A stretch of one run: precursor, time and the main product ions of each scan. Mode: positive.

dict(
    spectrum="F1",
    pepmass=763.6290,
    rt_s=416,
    ions=[(144.0792,2),(236.1336,15),(237.1387,2),(480.3648,9),(481.3677,3),(482.3762,2),(497.3657,1),(498.3761,49),(499.3787,15),(500.3876,10),(501.3914,3),(502.4041,2),(575.5037,3),(672.5312,3),(673.5335,8),(674.5387,2),(759.5969,2),(760.4881,3),(760.6105,100),(761.4975,2),(761.6145,55),(763.6298,14)]
)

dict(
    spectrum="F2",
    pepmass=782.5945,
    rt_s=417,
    ions=[(184.0536,45),(207.9813,13),(415.2775,9),(417.2910,6),(474.3759,6),(599.5046,12),(693.5090,81),(694.5106,35),(695.5239,100),(696.5266,47),(697.5372,28),(698.5439,8),(706.5366,10),(708.5588,13),(709.5627,7),(732.5846,13),(733.5862,8),(750.5887,10),(751.5963,5),(779.6235,5),(780.5771,60),(782.5932,73)]
)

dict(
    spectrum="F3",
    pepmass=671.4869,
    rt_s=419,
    ions=[(95.0582,1),(135.0935,1),(147.0945,1),(261.2053,1),(319.2157,1),(335.2092,8),(336.2139,1),(337.2617,1),(338.2704,1),(365.0963,1),(391.2373,3),(392.2390,1),(517.3542,1),(531.3586,1),(532.3596,1),(573.4880,1),(575.4941,1),(668.4404,1),(669.4071,1),(669.4681,6),(669.5591,1),(671.4869,100)]
)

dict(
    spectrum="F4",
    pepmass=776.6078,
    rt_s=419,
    ions=[(184.0541,9),(236.1346,6),(478.3499,4),(496.3594,24),(497.3636,9),(498.3746,20),(499.3783,4),(575.5046,3),(687.5035,3),(693.5087,27),(694.5121,8),(695.5255,7),(706.5417,4),(756.5834,3),(758.5958,100),(759.5995,54),(760.6026,15),(761.6067,3),(773.5759,3),(774.5723,5),(774.6262,5),(776.6035,7)]
)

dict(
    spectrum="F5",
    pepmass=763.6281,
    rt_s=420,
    ions=[(144.0786,2),(236.1333,13),(237.1373,2),(239.2208,2),(480.3633,9),(481.3676,3),(482.3745,2),(497.3618,2),(498.3746,44),(499.3784,15),(500.3893,10),(501.3922,2),(575.5013,19),(576.5049,9),(577.5093,2),(672.5270,2),(673.5321,5),(759.5984,3),(760.5035,2),(760.6092,100),(761.6142,50),(763.6291,13)]
)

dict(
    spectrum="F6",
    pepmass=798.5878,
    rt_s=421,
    ions=[(184.0539,7),(236.1314,3),(319.2157,3),(415.2754,4),(474.3756,5),(475.3753,2),(599.5054,3),(695.5225,14),(696.5259,7),(711.5176,100),(712.5210,43),(713.5276,12),(714.5326,3),(736.6096,10),(737.6127,19),(738.6202,9),(739.5139,10),(740.5150,6),(795.5472,3),(795.6047,3),(796.5544,3),(798.5891,70)]
)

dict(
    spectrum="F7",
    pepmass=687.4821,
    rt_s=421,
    ions=[(95.0569,12),(136.0381,7),(149.1118,9),(261.2107,10),(279.2177,7),(313.2607,8),(319.2137,10),(335.2492,7),(349.2293,6),(359.0210,7),(364.2751,15),(375.2444,10),(391.2376,9),(549.4865,10),(573.4888,23),(574.4891,11),(575.4955,13),(649.4235,7),(684.4877,19),(685.4388,52),(685.4976,67),(687.4832,100)]
)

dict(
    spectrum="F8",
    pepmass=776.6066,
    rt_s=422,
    ions=[(144.0787,2),(184.0544,7),(207.9814,2),(236.1341,8),(478.3509,3),(480.3641,4),(481.3690,1),(496.3596,25),(497.3630,8),(498.3747,16),(499.3788,4),(575.5007,2),(693.5079,13),(694.5125,5),(695.5248,3),(706.5442,2),(758.5958,100),(759.5992,52),(760.6024,14),(761.6047,2),(774.6188,1),(776.6073,7)]
)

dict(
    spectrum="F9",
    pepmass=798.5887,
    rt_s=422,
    ions=[(184.0528,7),(223.9543,2),(319.2170,3),(415.2758,5),(431.2687,2),(474.3770,2),(695.5222,14),(696.5261,8),(709.4976,2),(711.5190,100),(712.5214,52),(713.5248,14),(714.5342,3),(717.4490,2),(736.6116,6),(737.6159,10),(738.6190,4),(739.5146,11),(740.5182,4),(795.5416,2),(795.5912,2),(798.5898,65)]
)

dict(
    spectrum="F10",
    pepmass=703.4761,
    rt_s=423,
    ions=[(236.1317,3),(335.2117,6),(336.2169,1),(355.0597,1),(359.0168,1),(363.2089,1),(365.2217,1),(366.0965,1),(391.2392,3),(421.2438,1),(428.3319,1),(444.3249,1),(446.3441,10),(447.3398,1),(470.3443,2),(498.3760,3),(551.3271,1),(606.4807,1),(700.4830,3),(701.3386,1),(701.4998,10),(703.4772,100)]
)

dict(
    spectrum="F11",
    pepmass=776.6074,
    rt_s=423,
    ions=[(144.0791,2),(184.0536,13),(207.9798,1),(236.1334,8),(478.3482,4),(479.3523,1),(480.3648,3),(481.3697,1),(496.3600,25),(497.3644,7),(498.3752,15),(499.3798,4),(575.5029,1),(693.5073,7),(694.5109,2),(695.5228,2),(758.5955,100),(759.5986,53),(760.6022,14),(761.6063,3),(773.5809,1),(776.6069,6)]
)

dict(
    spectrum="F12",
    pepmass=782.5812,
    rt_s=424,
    ions=[(124.9742,2),(184.0537,100),(185.0577,6),(207.9799,14),(415.2758,1),(575.5044,3),(597.4858,1),(693.5078,15),(694.5133,7),(695.5228,13),(696.5266,7),(697.5369,3),(698.5424,2),(706.5403,2),(708.5555,2),(709.5610,1),(732.5801,1),(760.6022,2),(761.6077,3),(780.5771,9),(782.5838,15)]
)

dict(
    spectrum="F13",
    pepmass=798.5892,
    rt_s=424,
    ions=[(184.0544,4),(319.2116,2),(415.2743,3),(417.2941,3),(431.2739,2),(474.3729,2),(621.4893,2),(695.5253,13),(696.5255,5),(697.5392,2),(711.5195,100),(712.5215,45),(713.5259,11),(714.5256,2),(736.6110,5),(737.6152,8),(738.6201,4),(739.5158,9),(740.5188,4),(745.4816,2),(796.5535,2),(798.5883,64)]
)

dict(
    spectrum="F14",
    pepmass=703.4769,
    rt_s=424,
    ions=[(95.0560,6),(116.0447,5),(123.0921,5),(144.0785,6),(164.0697,6),(203.1598,5),(208.1016,12),(236.1342,13),(335.2101,16),(359.0186,5),(365.0981,5),(378.2865,8),(391.2365,15),(428.3305,10),(444.3370,5),(446.3428,59),(470.3438,11),(498.3792,13),(563.5111,7),(700.5129,6),(701.5001,40),(703.4761,100)]
)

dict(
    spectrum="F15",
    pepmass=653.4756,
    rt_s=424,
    ions=[(119.0613,1),(121.0749,1),(175.1093,1),(181.0678,1),(233.2073,1),(269.1219,1),(282.2679,1),(297.0809,1),(319.2119,2),(320.2220,1),(335.2452,2),(339.1778,2),(343.2190,1),(370.2884,1),(375.2419,4),(376.2466,1),(650.4448,2),(650.5103,3),(651.3361,1),(651.4171,1),(651.4774,4),(653.4745,100)]
)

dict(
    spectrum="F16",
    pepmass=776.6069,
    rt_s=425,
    ions=[(184.0536,16),(236.1341,6),(276.2559,1),(478.3502,3),(480.3644,3),(496.3601,21),(497.3631,6),(498.3751,18),(499.3789,5),(693.5074,4),(694.5098,2),(695.5237,2),(758.5951,100),(759.5984,54),(760.6017,14),(761.6074,3),(774.5686,1),(776.6060,7)]
)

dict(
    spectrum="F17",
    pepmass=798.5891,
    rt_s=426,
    ions=[(146.9583,3),(184.0537,7),(319.2119,3),(415.2740,4),(417.2887,2),(431.2661,3),(474.3745,3),(621.4864,3),(695.5220,15),(696.5271,5),(697.5383,2),(711.5181,100),(712.5220,44),(713.5264,10),(714.5295,4),(736.6085,4),(737.6145,7),(738.6174,2),(739.5123,9),(740.5166,4),(796.5604,2),(798.5883,57)]
)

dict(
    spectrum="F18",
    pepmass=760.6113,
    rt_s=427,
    ions=[(144.0790,3),(184.0534,2),(236.1340,18),(237.1378,2),(478.3484,2),(480.3643,11),(481.3694,3),(482.3739,2),(496.3602,10),(497.3634,4),(498.3756,58),(499.3800,18),(500.3888,9),(501.3925,2),(575.5023,9),(576.5052,4),(671.5236,16),(672.5266,7),(673.5319,2),(684.5559,3),(758.5955,59),(760.6109,100)]
)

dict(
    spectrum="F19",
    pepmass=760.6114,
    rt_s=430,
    ions=[(144.0787,2),(184.0534,3),(236.1340,14),(263.2231,2),(393.2915,2),(480.3646,10),(481.3691,3),(496.3599,5),(498.3754,51),(499.3786,16),(500.3870,8),(575.5024,30),(576.5059,14),(577.5073,3),(599.5018,2),(671.5236,33),(672.5266,14),(673.5316,4),(684.5546,6),(685.5583,2),(758.5951,48),(760.6104,100)]
)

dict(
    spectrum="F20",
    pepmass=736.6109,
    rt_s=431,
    ions=[(144.0793,2),(162.0905,1),(163.9873,1),(200.1097,1),(236.1336,14),(237.1370,1),(456.3640,6),(457.3667,2),(472.3581,3),(473.3651,1),(474.3749,40),(475.3788,11),(476.3828,2),(480.3649,5),(481.3675,1),(498.3757,16),(499.3792,5),(500.3854,1),(575.5016,1),(597.4843,1),(734.5948,9),(736.6107,100)]
)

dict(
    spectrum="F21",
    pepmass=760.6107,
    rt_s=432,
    ions=[(144.0789,2),(184.0541,2),(236.1337,13),(263.2213,2),(480.3637,10),(481.3667,3),(496.3601,3),(498.3760,50),(499.3779,15),(500.3885,7),(501.3939,2),(575.5018,28),(576.5056,12),(577.5088,2),(599.5017,2),(671.5235,33),(672.5251,14),(673.5302,4),(684.5540,5),(685.5592,2),(758.5941,41),(760.6105,100)]
)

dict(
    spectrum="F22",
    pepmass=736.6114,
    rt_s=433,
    ions=[(144.0788,2),(162.0909,1),(200.1099,1),(236.1339,15),(237.1371,2),(456.3638,5),(457.3679,2),(472.3607,3),(473.3617,1),(474.3750,41),(475.3790,12),(476.3821,2),(480.3647,5),(481.3686,1),(498.3762,16),(499.3798,6),(500.3837,1),(575.5072,1),(733.5811,1),(734.5956,10),(736.6107,100)]
)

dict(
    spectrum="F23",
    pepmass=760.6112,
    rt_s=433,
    ions=[(144.0793,2),(184.0541,2),(236.1339,12),(263.2242,2),(393.2917,1),(480.3649,9),(481.3690,3),(496.3602,3),(498.3758,49),(499.3793,15),(500.3885,7),(575.5024,21),(576.5051,9),(577.5080,2),(599.5027,2),(671.5234,26),(672.5261,12),(673.5309,3),(684.5540,5),(685.5591,2),(758.5939,31),(760.6112,100)]
)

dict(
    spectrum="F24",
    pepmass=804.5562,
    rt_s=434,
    ions=[(95.0575,4),(146.9590,92),(147.0940,4),(147.9630,4),(164.9722,5),(175.0139,16),(184.0540,10),(465.2335,10),(575.5023,5),(599.5045,27),(600.5044,20),(601.5078,4),(621.4852,88),(622.4887,43),(623.4932,9),(717.4477,17),(718.4492,8),(736.6122,5),(745.4805,74),(746.4836,32),(747.4861,10),(804.5549,100)]
)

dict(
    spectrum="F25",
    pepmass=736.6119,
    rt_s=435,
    ions=[(144.0789,2),(162.0919,1),(236.1340,15),(237.1375,2),(456.3639,6),(457.3665,1),(472.3598,3),(473.3625,1),(474.3752,39),(475.3790,12),(476.3818,2),(480.3652,5),(481.3666,1),(498.3764,16),(499.3800,5),(500.3854,1),(733.5786,1),(734.5952,10),(736.6111,100)]
)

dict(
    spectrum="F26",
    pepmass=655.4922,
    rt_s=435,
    ions=[(109.0768,1),(261.2133,1),(264.2556,1),(282.2675,2),(300.2748,1),(301.2029,1),(319.2135,6),(320.2149,1),(335.2489,1),(336.2594,1),(337.2628,3),(338.2674,1),(359.2438,1),(375.2430,4),(376.2443,1),(638.6084,1),(652.4650,1),(653.4774,4),(655.4916,100)]
)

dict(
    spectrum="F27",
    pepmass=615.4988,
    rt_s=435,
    ions=[(83.0538,6),(110.0784,6),(121.0744,6),(123.0155,6),(131.0639,6),(135.0928,6),(137.1093,7),(161.1105,16),(175.1321,7),(201.1411,7),(229.1793,6),(261.2081,7),(287.2308,6),(335.2060,6),(503.4093,6),(523.4572,7),(524.4583,8),(597.4842,12),(598.4905,9),(613.4218,7),(613.5230,7),(615.4971,100)]
)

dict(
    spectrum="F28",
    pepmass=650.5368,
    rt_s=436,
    ions=[(95.0569,19),(121.0776,18),(147.0939,13),(149.1119,20),(161.1108,12),(163.1273,12),(243.1967,25),(261.2077,34),(262.2092,13),(317.1961,12),(319.2150,23),(335.2484,61),(336.2515,12),(337.2638,100),(338.2654,23),(375.2406,13),(597.4976,24),(598.4886,14),(615.4962,32),(647.4689,18),(647.5218,19),(648.5485,11)]
)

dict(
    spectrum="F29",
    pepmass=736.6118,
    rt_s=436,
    ions=[(144.0789,3),(162.0909,1),(200.1117,1),(236.1340,16),(237.1377,2),(456.3638,6),(457.3663,2),(472.3597,4),(473.3622,1),(474.3754,41),(475.3791,12),(476.3823,2),(480.3643,5),(481.3670,2),(498.3761,17),(499.3796,6),(500.3847,1),(733.5850,1),(734.5953,11),(736.6114,100)]
)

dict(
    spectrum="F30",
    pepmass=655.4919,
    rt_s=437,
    ions=[(105.0417,1),(191.1587,1),(193.0657,2),(282.2665,6),(283.2721,2),(300.2770,3),(301.2810,1),(317.2021,6),(318.1967,2),(319.2139,7),(337.2664,5),(338.2687,1),(339.1859,2),(373.2299,5),(375.2462,6),(376.2397,1),(620.6031,2),(638.6093,5),(639.6175,2),(652.4652,3),(653.4767,82),(655.4918,100)]
)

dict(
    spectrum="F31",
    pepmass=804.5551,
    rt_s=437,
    ions=[(86.0674,14),(146.9587,92),(164.9694,5),(184.0541,11),(415.2903,23),(416.2939,5),(433.2974,7),(461.2002,4),(465.2328,7),(575.5044,6),(599.5048,34),(600.5118,17),(621.4849,100),(622.4903,49),(623.4949,17),(717.4455,17),(718.4474,8),(745.4819,86),(746.4885,33),(747.4892,12),(801.5931,7),(804.5539,92)]
)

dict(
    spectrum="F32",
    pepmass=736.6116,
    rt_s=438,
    ions=[(144.0793,2),(162.0907,1),(200.1097,1),(236.1341,14),(237.1369,1),(454.3490,1),(456.3643,5),(457.3664,2),(472.3588,4),(473.3635,1),(474.3751,38),(475.3788,11),(476.3812,2),(480.3645,5),(481.3688,2),(498.3756,16),(499.3791,5),(500.3858,1),(733.5829,1),(734.5948,12),(736.6110,100)]
)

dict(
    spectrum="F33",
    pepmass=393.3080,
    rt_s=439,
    ions=[(109.0742,3),(157.0794,3),(171.0944,3),(173.0758,4),(183.0968,3),(197.1143,4),(199.0933,3),(209.1148,3),(211.1312,4),(214.1189,3),(215.1265,4),(224.1395,4),(226.1543,2),(227.1258,4),(241.1438,6),(253.1446,17),(254.1474,4),(267.1617,9),(268.1687,100),(269.1728,25),(270.1778,3),(393.3074,58)]
)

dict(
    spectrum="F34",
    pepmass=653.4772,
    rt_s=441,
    ions=[(181.0626,2),(264.2556,10),(268.2506,2),(282.2660,14),(283.2681,2),(299.2959,4),(300.2772,7),(309.3144,2),(310.2971,2),(315.1834,2),(317.1979,27),(318.2009,3),(318.2944,2),(327.3215,3),(337.2608,5),(373.2281,8),(374.2288,2),(620.5980,2),(638.6097,10),(639.6099,5),(651.4569,11),(653.4764,100)]
)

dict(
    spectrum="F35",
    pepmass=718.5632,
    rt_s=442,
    ions=[(95.0569,8),(148.0745,14),(158.0596,43),(176.0711,18),(194.0837,53),(263.2223,12),(318.2714,9),(337.2638,19),(364.2768,90),(365.2801,35),(438.3146,13),(439.3199,7),(456.3263,100),(457.3290,31),(460.3584,10),(575.5019,80),(576.5050,29),(599.5014,23),(600.5047,15),(621.4858,22),(622.4897,11),(718.5636,45)]
)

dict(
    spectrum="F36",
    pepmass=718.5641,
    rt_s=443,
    ions=[(130.0613,7),(148.0740,15),(158.0592,35),(176.0702,15),(194.0838,44),(263.2220,11),(318.2682,8),(337.2631,14),(364.2760,100),(365.2814,27),(438.3145,18),(439.3185,8),(456.3281,82),(457.3298,26),(460.3594,9),(575.5037,64),(576.5070,22),(599.5034,25),(600.5084,22),(621.4876,21),(622.4880,9),(718.5637,48)]
)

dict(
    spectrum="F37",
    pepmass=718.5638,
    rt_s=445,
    ions=[(102.0272,6),(130.0616,10),(148.0737,11),(158.0592,44),(176.0715,15),(194.0838,51),(263.2219,8),(318.2697,8),(337.2641,14),(364.2754,100),(365.2807,22),(438.3149,14),(456.3268,77),(457.3307,24),(460.3580,8),(575.5031,48),(576.5066,24),(599.5018,20),(600.5056,23),(621.4843,20),(622.4880,9),(718.5628,45)]
)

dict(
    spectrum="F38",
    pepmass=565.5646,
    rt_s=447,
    ions=[(69.0406,2),(121.0762,2),(122.0702,3),(151.0921,3),(163.1233,2),(176.0443,2),(281.2825,20),(282.2659,97),(283.2691,17),(299.2942,16),(300.2961,10),(309.3162,20),(310.2997,100),(311.3032,25),(312.3115,3),(327.3267,24),(328.3300,5),(375.2451,5),(477.2118,2),(563.3129,2),(563.4290,3),(565.5598,6)]
)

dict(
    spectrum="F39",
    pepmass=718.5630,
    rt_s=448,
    ions=[(102.0276,7),(148.0737,8),(158.0595,40),(176.0714,16),(194.0829,48),(263.2225,9),(318.2688,7),(337.2655,14),(338.2677,6),(364.2756,100),(365.2804,26),(438.3155,16),(456.3272,74),(457.3302,27),(575.5004,42),(576.5054,16),(599.5016,21),(600.5028,14),(601.5099,9),(621.4810,22),(622.4894,10),(718.5623,44)]
)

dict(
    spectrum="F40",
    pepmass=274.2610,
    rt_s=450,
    ions=[(70.0339,3),(88.0464,10),(91.0276,4),(105.0437,3),(106.0621,7),(107.0580,3),(111.0177,3),(117.0437,5),(129.0467,3),(144.0310,3),(149.0351,3),(186.0831,3),(191.0654,6),(233.1170,3),(254.2324,6),(256.2479,11),(257.2556,7),(274.2602,100)]
)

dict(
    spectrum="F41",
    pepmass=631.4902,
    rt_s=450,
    ions=[(101.0320,1),(137.0333,1),(149.0724,1),(159.0973,1),(175.0182,1),(181.0630,1),(194.0823,1),(265.0929,1),(310.2979,1),(313.2592,2),(319.2169,3),(323.1366,1),(355.0590,2),(356.0608,2),(568.5732,1),(571.4988,2),(574.4849,2),(628.2850,1),(628.5177,1),(629.4719,6),(629.5455,3),(631.4911,100)]
)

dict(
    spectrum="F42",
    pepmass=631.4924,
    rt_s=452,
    ions=[(96.0605,4),(122.0719,6),(123.0195,3),(137.0734,5),(175.0150,4),(181.0630,5),(255.1035,4),(309.1341,3),(313.2592,4),(317.1971,3),(319.2143,17),(336.2461,3),(360.0255,3),(365.0988,5),(366.0960,3),(375.2447,9),(376.2537,3),(541.5067,3),(629.3643,4),(629.4785,43),(629.5455,16),(631.4918,100)]
)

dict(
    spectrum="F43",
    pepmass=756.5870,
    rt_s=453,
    ions=[(184.0548,8),(236.1337,22),(259.2289,5),(276.2553,21),(415.2771,4),(480.3642,20),(481.3670,4),(498.3766,100),(499.3781,22),(558.5212,6),(559.5278,4),(575.5035,16),(576.5156,6),(599.5007,4),(669.5096,19),(670.5132,8),(671.5230,78),(672.5286,28),(673.5297,6),(684.5562,13),(685.5573,4),(756.5791,13)]
)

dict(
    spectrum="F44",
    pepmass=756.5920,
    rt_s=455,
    ions=[(144.0794,4),(184.0540,6),(236.1340,21),(276.2557,8),(393.2954,4),(415.2769,4),(480.3669,20),(481.3687,5),(498.3766,100),(499.3802,25),(500.3914,3),(575.5037,17),(576.5070,4),(599.5023,4),(669.5080,18),(670.5112,7),(671.5235,77),(672.5284,30),(673.5296,5),(682.5406,3),(684.5541,13),(685.5579,4)]
)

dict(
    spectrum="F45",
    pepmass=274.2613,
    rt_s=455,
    ions=[(88.0466,6),(89.0524,4),(91.0253,3),(102.0625,8),(105.0421,5),(117.0424,4),(160.0515,3),(179.0654,6),(203.0680,3),(217.0864,3),(218.0924,5),(230.1246,5),(230.2339,6),(233.1172,6),(254.2339,8),(256.2497,23),(274.2612,100)]
)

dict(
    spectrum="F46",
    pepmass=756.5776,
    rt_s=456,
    ions=[(144.0792,3),(184.0555,4),(236.1337,19),(391.2765,2),(393.2916,4),(415.2769,3),(480.3647,17),(481.3675,4),(498.3757,100),(499.3805,21),(500.3879,3),(575.5015,15),(576.5099,5),(599.5027,4),(669.5079,18),(670.5092,9),(671.5227,64),(672.5271,26),(673.5298,5),(684.5547,12),(685.5577,4),(756.5803,11)]
)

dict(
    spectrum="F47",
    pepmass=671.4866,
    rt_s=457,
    ions=[(109.0769,8),(121.0772,6),(123.0167,8),(123.0547,7),(163.1211,6),(165.1431,7),(175.0141,16),(187.1336,6),(239.2229,14),(282.2630,9),(308.2447,8),(335.2150,14),(337.2630,16),(347.0735,6),(391.2407,11),(574.4948,9),(575.5018,63),(576.5017,21),(669.4052,10),(669.4511,7),(669.5413,14),(671.4847,100)]
)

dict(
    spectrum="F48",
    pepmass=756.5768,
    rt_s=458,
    ions=[(144.0795,4),(184.0533,3),(236.1341,24),(393.2923,3),(415.2753,3),(480.3652,15),(481.3687,4),(498.3754,100),(499.3789,23),(500.3868,4),(575.5000,14),(576.5020,3),(599.4987,5),(669.5103,21),(670.5101,10),(671.5230,76),(672.5269,28),(673.5303,6),(682.5394,3),(684.5562,15),(685.5553,6),(756.5776,17)]
)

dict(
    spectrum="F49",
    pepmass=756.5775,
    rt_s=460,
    ions=[(162.0894,3),(184.0546,3),(236.1342,23),(237.1382,3),(480.3645,21),(481.3697,5),(498.3761,100),(499.3778,24),(500.3886,5),(575.4988,13),(576.5078,4),(599.5042,4),(601.5132,3),(669.5069,21),(670.5114,10),(671.5228,77),(672.5267,32),(673.5277,4),(684.5547,11),(685.5546,4),(699.5237,3),(756.5767,16)]
)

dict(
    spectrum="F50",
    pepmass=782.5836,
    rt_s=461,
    ions=[(86.0659,1),(124.9741,1),(184.0538,100),(185.0574,6),(207.9805,5),(263.2229,1),(313.2634,8),(337.2636,6),(338.2675,1),(415.2750,3),(417.2899,2),(575.5034,4),(576.5037,2),(695.5223,29),(696.5284,14),(697.5362,7),(698.5409,2),(699.5510,1),(708.5556,4),(709.5593,2),(710.5679,1),(782.5880,23)]
)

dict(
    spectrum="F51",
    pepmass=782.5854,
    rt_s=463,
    ions=[(124.9740,2),(184.0539,100),(185.0570,7),(207.9799,6),(239.2228,2),(245.2106,2),(263.2218,3),(313.2623,32),(314.2664,5),(337.2635,27),(338.2690,5),(415.2765,3),(575.5005,14),(576.5074,5),(695.5238,37),(696.5266,17),(697.5333,9),(698.5406,4),(699.5577,2),(708.5574,5),(709.5582,3),(782.5908,29)]
)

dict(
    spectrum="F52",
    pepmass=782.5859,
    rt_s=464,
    ions=[(124.9742,2),(184.0540,100),(185.0565,7),(207.9811,7),(239.2219,1),(263.2230,2),(313.2626,15),(314.2675,2),(337.2638,14),(338.2680,3),(415.2749,3),(575.5020,9),(576.5041,3),(695.5235,44),(696.5277,17),(697.5373,10),(698.5382,4),(699.5508,2),(708.5580,6),(709.5628,3),(710.5649,1),(782.5904,36)]
)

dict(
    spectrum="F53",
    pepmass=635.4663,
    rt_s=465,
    ions=[(87.0160,4),(97.0009,3),(104.0798,4),(105.0428,4),(174.9779,3),(175.0133,8),(194.0856,5),(235.1155,3),(237.0937,4),(249.0957,3),(335.2524,5),(365.0982,5),(461.3339,3),(497.2733,4),(575.4121,4),(632.4911,19),(633.4488,7),(633.4954,10),(635.4656,100)]
)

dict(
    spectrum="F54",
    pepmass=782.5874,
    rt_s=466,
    ions=[(86.0676,1),(124.9745,2),(184.0538,100),(185.0568,5),(207.9807,5),(313.2627,2),(343.2527,1),(393.2899,2),(415.2763,3),(416.2806,1),(417.2943,2),(502.3447,1),(575.5015,1),(695.5247,43),(696.5284,21),(697.5355,12),(698.5389,3),(708.5535,6),(709.5626,4),(710.5704,2),(723.5275,1),(782.5910,31)]
)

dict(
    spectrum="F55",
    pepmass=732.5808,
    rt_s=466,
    ions=[(144.0788,5),(162.0903,5),(208.1003,7),(236.1340,42),(237.1365,4),(454.3476,6),(456.3648,14),(470.3446,18),(471.3492,4),(472.3579,38),(473.3647,9),(474.3745,100),(475.3807,19),(480.3658,14),(496.3645,5),(498.3765,50),(499.3790,12),(575.5030,13),(576.5051,4),(643.4941,5),(730.5578,5),(732.5804,16)]
)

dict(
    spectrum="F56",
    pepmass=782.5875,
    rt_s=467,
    ions=[(86.0669,1),(124.9736,1),(175.0142,1),(184.0538,100),(185.0566,5),(207.9811,6),(393.2921,2),(415.2777,4),(416.2805,1),(417.2892,2),(575.5034,2),(679.5244,1),(695.5232,61),(696.5288,26),(697.5345,13),(698.5411,3),(699.5546,2),(708.5543,9),(709.5594,4),(710.5686,2),(723.5212,2),(782.5909,41)]
)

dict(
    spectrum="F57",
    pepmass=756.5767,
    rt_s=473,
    ions=[(144.0786,2),(236.1338,21),(393.2931,4),(415.2762,3),(420.3445,2),(480.3647,19),(481.3651,5),(498.3756,100),(499.3784,22),(500.3849,3),(575.5031,5),(655.5258,2),(669.5078,16),(670.5057,6),(671.5225,68),(672.5258,25),(673.5301,5),(682.5389,2),(684.5539,11),(685.5594,5),(754.5624,5),(756.5777,13)]
)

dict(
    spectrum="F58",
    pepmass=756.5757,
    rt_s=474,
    ions=[(144.0783,4),(162.0918,2),(236.1338,21),(237.1367,2),(393.2983,2),(415.2778,3),(480.3649,21),(481.3677,3),(498.3760,100),(499.3797,25),(500.3894,3),(575.5037,4),(669.5089,13),(670.5118,5),(671.5232,62),(672.5281,25),(673.5301,5),(684.5563,9),(685.5527,4),(735.5999,2),(754.5652,6),(756.5773,8)]
)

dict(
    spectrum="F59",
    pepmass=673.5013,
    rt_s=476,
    ions=[(97.0724,2),(123.0200,3),(175.0128,3),(184.9562,3),(209.0620,2),(335.2090,13),(336.2129,2),(337.2308,2),(339.2773,2),(391.2372,4),(392.2376,2),(575.5042,7),(576.5013,5),(613.4680,3),(613.5464,2),(670.3801,2),(670.5830,2),(671.3441,2),(671.4011,2),(671.4481,2),(671.5872,7),(673.5005,100)]
)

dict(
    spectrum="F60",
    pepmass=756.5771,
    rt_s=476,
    ions=[(144.0781,3),(162.0890,2),(236.1335,23),(237.1346,2),(391.2729,2),(393.2933,3),(415.2773,2),(480.3641,20),(481.3687,4),(498.3755,100),(499.3793,23),(500.3896,2),(575.5022,3),(669.5063,9),(670.5082,5),(671.5225,56),(672.5265,25),(673.5322,4),(684.5572,10),(685.5575,4),(754.5588,3),(756.5746,8)]
)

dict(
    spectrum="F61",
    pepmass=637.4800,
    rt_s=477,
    ions=[(109.0780,2),(110.0083,2),(122.0697,3),(123.0206,3),(123.0905,2),(175.0121,3),(209.0572,2),(267.0995,2),(279.1042,3),(310.2990,2),(327.3241,3),(328.3261,2),(335.2454,3),(337.2625,2),(365.0943,3),(589.4509,3),(635.3537,3),(635.4171,2),(635.4910,4),(637.4808,100)]
)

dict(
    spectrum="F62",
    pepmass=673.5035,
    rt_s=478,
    ions=[(104.0796,6),(177.1450,6),(197.0561,6),(209.0620,8),(282.2660,11),(287.1461,6),(313.2561,7),(335.2094,17),(391.2368,9),(429.2811,6),(474.3080,7),(543.0828,7),(575.5009,18),(576.5013,17),(586.4387,11),(652.6187,7),(654.6236,6),(670.5459,8),(671.3528,8),(671.5188,22),(671.5830,19),(673.5010,100)]
)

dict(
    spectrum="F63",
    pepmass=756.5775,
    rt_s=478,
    ions=[(144.0788,4),(162.0915,2),(236.1340,22),(237.1360,2),(391.2756,2),(393.2892,3),(415.2780,3),(480.3634,20),(481.3683,3),(498.3752,100),(499.3776,24),(500.3853,2),(575.5034,4),(669.5099,8),(670.5084,3),(671.5242,50),(672.5253,18),(673.5337,4),(684.5569,9),(685.5594,4),(754.5657,3),(756.5739,6)]
)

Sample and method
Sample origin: Cortinarius athabascus
Acquired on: impact HD
Study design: Wild mushroom fruiting bodies collected at a regional mushroom festival were profiled by untargeted LC-MS/MS to catalogue their metabolites. Samples are many different species with no treatment groups; blanks and QC runs are included.
Extract: methanol
Setting: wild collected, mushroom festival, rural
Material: mushroom fruiting body tissue
Data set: Mount Pisgah Mushrooms 2019 Samples
Repository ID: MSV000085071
